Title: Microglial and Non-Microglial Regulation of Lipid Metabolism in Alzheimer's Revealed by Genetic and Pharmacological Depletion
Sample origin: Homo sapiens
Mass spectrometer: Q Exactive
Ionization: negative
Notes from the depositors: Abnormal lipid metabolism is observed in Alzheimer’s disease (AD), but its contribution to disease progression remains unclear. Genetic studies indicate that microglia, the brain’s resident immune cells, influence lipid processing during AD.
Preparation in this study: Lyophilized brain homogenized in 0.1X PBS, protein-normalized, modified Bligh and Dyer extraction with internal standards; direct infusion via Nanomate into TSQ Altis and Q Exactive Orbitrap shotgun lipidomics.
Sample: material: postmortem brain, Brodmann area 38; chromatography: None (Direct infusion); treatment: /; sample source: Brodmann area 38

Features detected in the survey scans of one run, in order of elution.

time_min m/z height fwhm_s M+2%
0.20 882.504 5.7e4 14 -
0.20 932.467 5.3e4 14 -
0.20 595.883 5.2e4 6 -
0.20 759.511 4.4e4 23 -
0.20 860.631 4.0e4 6 -
0.20 661.540 3.6e4 16 -
0.20 767.558 3.3e4 5 -
0.20 933.526 3.2e4 7 -
0.21 594.876 6.7e4 10 -
0.21 827.450 6.3e4 15 -
0.21 802.510 5.7e4 16 -
0.21 686.848 5.5e4 4 -
0.21 710.368 5.5e4 8 -
0.21 785.510 5.4e4 15 -
0.21 981.509 5.0e4 6 -
0.21 616.357 4.6e4 3 -
0.21 553.181 4.5e4 5 -
0.21 950.524 4.2e4 7 -
0.21 609.283 4.1e4 13 -
0.21 879.598 3.8e4 9 -
0.21 759.494 3.7e4 7 -
0.21 820.557 3.2e4 4 -
0.21 636.345 3.1e4 8 -
0.21 763.545 2.9e4 5 -
0.22 577.250 4.4e4 7 -
0.22 767.513 4.3e4 13 -
0.22 630.535 2.5e4 5 -
0.23 854.511 3.3e4 7 -
0.24 678.459 6.1e4 9 -
0.24 740.507 5.0e4 12 -
0.24 887.602 4.7e4 17 -
0.24 792.524 4.4e4 4 -
0.24 576.281 4.2e4 20 -
0.24 587.314 3.6e4 5 -
0.24 996.532 3.5e4 5 -
0.24 657.528 2.8e4 7 -
0.25 674.361 6.8e4 18 -
0.25 618.372 6.3e4 4 -
0.25 841.528 3.9e4 14 -
0.25 629.541 3.4e4 4 -
0.26 700.478 3.5e4 8 -
0.26 666.339 2.4e4 5 -
0.26 678.356 2.2e4 3 -
0.27 723.257 6.3e4 27 -
0.27 581.366 5.2e4 11 -
0.27 603.246 4.9e4 8 -
0.27 698.464 4.1e4 4 -
0.27 721.516 3.9e4 10 -
0.27 844.599 3.4e4 8 -
0.27 951.527 3.0e4 5 -
0.28 817.496 5.1e4 22 -
0.28 711.361 4.0e4 29 -
0.28 768.507 2.9e4 4 -
0.28 805.551 2.7e4 11 -
0.30 886.600 5.6e4 11 -
0.30 734.464 4.8e4 6 -
0.30 632.324 4.3e4 14 -
0.30 781.513 4.2e4 6 -
0.30 950.525 3.8e4 11 -
0.30 717.520 3.8e4 6 -
0.30 982.835 3.6e4 6 -
0.30 558.195 3.2e4 4 -
0.30 559.468 3.1e4 3 -
0.30 843.509 3.1e4 6 -
0.30 665.345 3.0e4 7 -
0.31 644.834 4.2e4 24 -
0.31 824.568 4.0e4 7 -
0.31 918.826 3.8e4 9 -
0.31 791.499 3.6e4 13 -
0.31 860.630 3.2e4 4 -
0.33 767.558 3.3e4 10 -
0.34 765.303 3.8e4 25 -
0.34 588.488 3.1e4 5 -
0.34 762.514 3.0e4 13 -
0.35 843.587 4.9e4 26 -
0.35 854.491 3.7e4 7 -
0.35 636.346 3.4e4 10 -
0.35 600.251 2.6e4 6 -
0.35 773.545 2.2e4 4 -
0.36 854.547 3.2e4 4 -
0.36 900.616 3.2e4 8 -
0.36 707.495 3.0e4 10 -
0.36 650.361 2.1e4 4 -
0.37 795.437 5.3e4 5 -
0.37 793.514 3.2e4 4 -
0.37 588.325 3.1e4 10 -
0.37 629.541 3.0e4 3 -
0.39 717.465 2.4e4 8 -
0.39 944.797 2.2e4 4 -
0.43 914.631 2.7e4 3 -
0.43 810.559 2.5e4 4 -
0.44 741.376 5.2e4 28 -
0.44 880.507 4.6e4 35 -
0.44 792.524 4.4e4 4 -
0.44 572.476 4.1e4 13 -
0.44 879.493 3.7e4 5 -
0.44 886.499 3.6e4 5 -
0.44 955.556 3.1e4 3 -
0.44 724.444 2.9e4 4 -
0.44 672.455 2.8e4 6 -
0.44 951.527 2.8e4 5 -
0.44 811.561 2.7e4 5 -
0.44 854.511 2.7e4 16 -
0.44 862.517 2.7e4 4 -
0.44 740.479 2.7e4 5 -
0.44 603.267 3.8e4 40 -
0.44 580.860 3.1e4 6 -
0.44 558.278 3.0e4 8 -
0.44 652.058 2.6e4 7 -
0.44 860.630 2.2e4 4 -
0.45 933.526 3.2e4 4 -
0.45 558.195 2.9e4 5 -
0.45 576.783 2.2e4 4 -
0.46 745.551 3.8e4 5 -
0.46 854.547 3.7e4 4 -
0.46 946.484 3.3e4 4 -
0.46 741.227 2.7e4 7 -
0.46 801.519 2.0e4 7 -
0.47 563.330 3.3e4 6 -
0.49 852.497 2.2e4 3 -
0.50 760.480 5.8e4 7 -
0.50 603.246 3.8e4 7 -
0.50 682.471 2.5e4 10 -
0.50 892.479 2.2e4 3 -
0.50 553.181 2.1e4 3 -
0.51 712.434 2.9e4 4 -
0.53 722.464 5.3e4 7 -
0.53 581.868 4.1e4 9 -
0.53 845.559 3.7e4 20 -
0.53 820.557 2.4e4 8 -
0.54 678.459 4.4e4 7 -
0.54 627.554 4.1e4 14 -
0.54 768.506 3.7e4 9 -
0.54 973.828 3.1e4 9 -
0.54 981.509 3.1e4 6 -
0.54 576.783 2.1e4 4 -
0.55 594.876 6.4e4 6 -
0.55 977.540 6.3e4 14 -
0.55 919.629 6.0e4 4 -
0.55 727.368 5.6e4 5 -
0.55 878.490 5.5e4 5 -
0.55 932.468 5.0e4 20 -
0.55 955.556 4.4e4 9 -
0.55 759.460 4.3e4 5 -
0.55 580.358 4.2e4 48 -
0.55 752.554 4.0e4 5 -
0.55 782.527 4.0e4 19 -
0.55 933.526 4.0e4 12 -
0.55 740.507 3.9e4 17 -
0.55 575.164 3.9e4 4 -
0.55 881.492 3.7e4 6 -
0.55 762.996 3.5e4 6 -
0.55 805.600 3.5e4 5 -
0.55 847.524 3.5e4 12 -
0.55 852.527 3.4e4 11 -
0.55 698.464 3.3e4 3 -
0.55 728.553 3.2e4 11 -
0.55 805.551 3.2e4 7 -
0.55 827.512 3.0e4 3 -
0.55 658.439 2.8e4 7 -
0.55 636.346 2.7e4 5 -
0.55 610.276 2.7e4 6 -
0.56 792.545 6.8e4 3 -
0.56 634.331 6.2e4 7 -
0.56 595.883 4.7e4 11 -
0.56 565.514 4.6e4 18 -
0.56 592.860 4.3e4 15 -
0.56 938.825 3.9e4 5 -
0.56 843.511 3.9e4 6 -
0.56 977.779 3.9e4 10 -
0.56 691.314 3.6e4 10 -
0.56 993.535 3.5e4 10 -
0.56 869.546 3.3e4 16 -
0.56 905.510 3.1e4 4 -
0.56 908.632 3.1e4 6 -
0.56 613.381 3.0e4 3 -
0.56 912.479 2.9e4 8 -
0.56 965.514 2.8e4 4 -
0.56 714.996 2.7e4 3 -
0.56 630.535 2.5e4 4 -
0.57 944.797 3.3e4 7 -
0.57 672.454 3.0e4 8 -
0.57 616.357 2.7e4 6 -
0.58 700.521 6.4e4 18 -
0.58 902.538 4.0e4 9 -
0.58 696.366 3.3e4 9 -
0.58 608.314 3.1e4 11 -
0.58 975.525 3.0e4 14 -
0.59 887.603 3.6e4 13 -
0.61 882.504 5.0e4 3 -
0.61 688.292 2.9e4 6 -
0.62 893.529 4.5e4 28 -
0.62 777.520 3.6e4 18 -
0.62 678.457 3.2e4 4 -
0.62 847.524 2.7e4 4 -
0.62 564.337 2.5e4 3 -
0.63 760.981 5.3e4 8 -
0.63 583.452 2.8e4 3 -
0.63 804.341 2.6e4 3 -
0.64 600.251 2.4e4 4 -
0.64 970.931 3.9e4 9 -
0.64 718.459 3.8e4 17 -
0.64 820.557 2.6e4 5 -
0.64 665.345 2.4e4 4 -
0.65 772.542 5.3e4 11 -
0.65 678.459 4.1e4 8 -
0.65 616.357 4.0e4 5 -
0.65 857.566 3.8e4 5 -
0.65 688.387 3.3e4 13 -
0.65 683.588 2.8e4 4 -
0.65 818.575 2.7e4 3 -
0.65 558.309 2.5e4 5 -
0.65 553.086 2.5e4 5 -
0.66 714.493 6.0e4 8 -
0.66 851.555 3.8e4 24 -
0.66 641.344 3.4e4 5 -
0.66 581.867 3.1e4 3 -
0.66 610.276 3.0e4 10 -
0.66 767.558 2.9e4 3 -
0.66 888.474 2.6e4 4 -
0.67 636.346 2.5e4 5 -
0.68 763.545 2.8e4 10 -
0.69 735.289 6.4e4 17 -
0.69 710.463 6.3e4 5 -
0.69 766.564 5.1e4 8 -
0.69 810.554 4.3e4 13 -
0.69 734.465 3.6e4 17 -
0.69 723.510 3.2e4 11 -
0.70 630.372 6.6e4 28 -
0.70 792.509 5.3e4 18 -
0.70 586.345 4.8e4 46 -
0.70 607.380 4.4e4 7 -
0.70 691.314 4.3e4 5 -
0.70 762.514 4.1e4 4 -
0.70 902.538 3.9e4 6 -
0.70 950.524 3.9e4 14 -
0.70 657.528 3.9e4 8 -
0.70 854.547 3.6e4 5 -
0.70 717.520 3.3e4 12 -
0.70 699.974 3.2e4 5 -
0.70 559.467 3.1e4 15 -
0.70 914.631 2.9e4 6 -
0.71 856.562 4.8e4 23 -
0.71 981.509 3.7e4 18 -
0.71 791.499 3.4e4 16 -
0.71 581.272 3.3e4 9 -
0.71 863.613 3.1e4 7 -
0.71 557.304 3.6e4 11 -
0.71 596.351 3.5e4 15 -
0.73 734.966 5.1e4 4 -
0.73 694.352 3.0e4 8 -
0.73 805.600 2.9e4 5 -
0.73 885.588 2.8e4 4 -
0.73 759.494 2.6e4 4 -
0.74 581.868 2.5e4 3 -
0.74 978.543 2.5e4 7 -
0.75 823.575 3.0e4 11 -
0.76 856.528 3.2e4 5 -
0.76 844.599 3.1e4 8 -
0.76 824.569 3.1e4 5 -
0.76 921.645 2.9e4 7 -
0.76 880.563 2.5e4 6 -
0.76 805.342 2.5e4 3 -
0.77 977.778 2.8e4 7 -
0.77 593.281 2.2e4 8 -
0.78 752.547 3.3e4 9 -
0.78 603.246 2.6e4 6 -
0.78 736.387 2.2e4 4 -
0.79 822.572 5.7e4 50 -
0.79 698.464 4.8e4 7 -
0.79 780.524 3.5e4 8 -
0.79 577.250 3.2e4 6 -
0.79 892.479 2.9e4 7 -
0.79 712.434 2.6e4 3 -
0.79 627.554 2.4e4 4 -
0.80 817.529 6.5e4 20 -
0.80 661.540 4.1e4 4 -
0.80 827.513 3.5e4 11 -
0.80 633.270 3.1e4 5 -
0.80 763.296 2.9e4 5 -
0.80 586.309 2.9e4 12 -
0.80 993.535 2.8e4 6 -
0.80 805.551 2.8e4 3 -
0.80 726.940 2.5e4 5 -
0.80 852.529 2.4e4 4 -
0.80 826.481 2.1e4 4 -
0.81 891.635 3.5e4 4 -
0.81 672.454 2.4e4 4 -
0.82 905.511 2.7e4 8 -
0.85 885.588 3.7e4 9 -
0.85 710.368 5.5e4 5 -
0.86 783.494 4.2e4 28 -
0.86 588.325 4.1e4 21 -
0.86 575.164 2.4e4 3 -
0.87 844.556 6.8e4 30 -
0.87 760.981 5.8e4 4 -
0.87 734.966 5.8e4 8 -
0.87 587.497 4.7e4 15 -
0.87 807.567 4.6e4 7 -
0.87 644.834 4.1e4 2 -
0.87 879.493 4.1e4 7 -
0.87 864.495 4.0e4 9 -
0.87 857.566 3.9e4 6 -
0.87 781.513 3.5e4 12 -
0.89 710.966 5.7e4 7 -
0.89 795.437 4.7e4 15 -
0.89 684.535 4.6e4 30 -
0.89 843.587 4.5e4 25 -
0.89 993.535 4.2e4 6 -
0.89 593.403 3.6e4 15 -
0.89 599.523 3.4e4 9 -
0.89 759.494 3.4e4 7 -
0.89 774.500 3.3e4 6 -
0.89 776.936 3.2e4 8 -
0.90 714.491 6.7e4 4 -
0.90 776.501 6.7e4 21 -
0.90 865.570 6.7e4 17 -
0.90 830.527 6.4e4 6 -
0.90 727.541 6.4e4 6 -
0.90 592.358 6.1e4 9 -
0.90 744.511 5.9e4 7 -
0.90 841.494 5.9e4 5 -
0.90 958.784 5.3e4 4 -
0.90 912.560 5.3e4 17 -
0.90 587.315 5.2e4 12 -
0.90 734.465 4.9e4 19 -
0.90 884.594 4.8e4 4 -
0.90 975.525 4.8e4 5 -
0.90 828.453 4.7e4 7 -
0.90 560.330 4.4e4 8 -
0.90 777.520 4.3e4 12 -
0.90 943.795 4.3e4 30 -
0.90 717.520 4.2e4 7 -
0.90 596.351 4.1e4 7 -
0.90 786.558 4.1e4 14 -
0.90 567.530 4.0e4 10 -
0.90 600.251 4.0e4 4 -
0.90 851.555 4.0e4 19 -
0.90 743.536 3.9e4 8 -
0.90 768.507 3.8e4 8 -
0.90 665.434 3.7e4 6 -
0.90 703.398 3.6e4 31 -
0.90 691.314 3.5e4 12 -
0.90 636.346 3.4e4 5 -
0.90 872.529 3.4e4 5 -
0.90 632.324 3.3e4 4 -
0.90 592.305 3.3e4 5 -
0.90 583.452 3.2e4 5 -
0.90 849.503 3.0e4 9 -
0.90 908.632 3.0e4 16 -
0.90 643.428 3.0e4 7 -
0.91 715.320 6.8e4 8 -
0.91 856.503 6.5e4 12 -
0.91 713.304 6.5e4 5 -
0.91 772.542 6.3e4 5 -
0.91 681.467 6.3e4 6 -
0.91 882.504 6.2e4 15 -
0.91 775.525 6.1e4 5 -
0.91 600.489 5.9e4 7 -
0.91 570.336 5.9e4 5 -
0.91 562.259 5.9e4 7 -
0.91 565.514 5.8e4 8 -
0.91 581.509 5.6e4 7 -
0.91 643.378 5.3e4 18 -
0.91 751.521 5.1e4 7 -
0.91 722.464 5.1e4 6 -
0.91 720.853 5.1e4 8 -
0.91 878.490 5.0e4 3 -
0.91 840.527 4.9e4 7 -
0.91 804.548 4.7e4 28 -
0.91 793.495 4.7e4 4 -
0.91 678.458 4.6e4 3 -
0.91 633.270 4.4e4 7 -
0.91 584.351 4.3e4 7 -
0.91 768.539 4.2e4 16 -
0.91 634.366 4.2e4 21 -
0.91 732.475 4.2e4 19 -
0.91 563.518 4.1e4 14 -
0.91 950.524 4.1e4 20 -
0.91 921.645 4.1e4 15 -
0.91 657.528 4.0e4 8 -
0.91 889.553 4.0e4 5 -
0.91 824.568 3.9e4 8 -
0.91 886.499 3.8e4 12 -
0.91 800.516 3.5e4 4 -
0.91 752.553 3.5e4 4 -
0.91 603.246 3.5e4 2 -
0.91 581.272 3.5e4 10 -
0.91 914.631 3.1e4 5 -
0.91 613.381 2.5e4 5 -
0.92 604.357 5.5e4 16 -
0.92 918.534 5.2e4 10 -
0.92 559.468 4.8e4 6 -
0.92 759.511 4.7e4 20 -
0.92 805.600 4.6e4 10 -
0.92 968.935 3.7e4 13 -
0.92 844.599 3.6e4 4 -
0.92 718.459 3.6e4 11 -
0.92 701.525 3.5e4 4 -
0.92 738.954 3.4e4 19 -
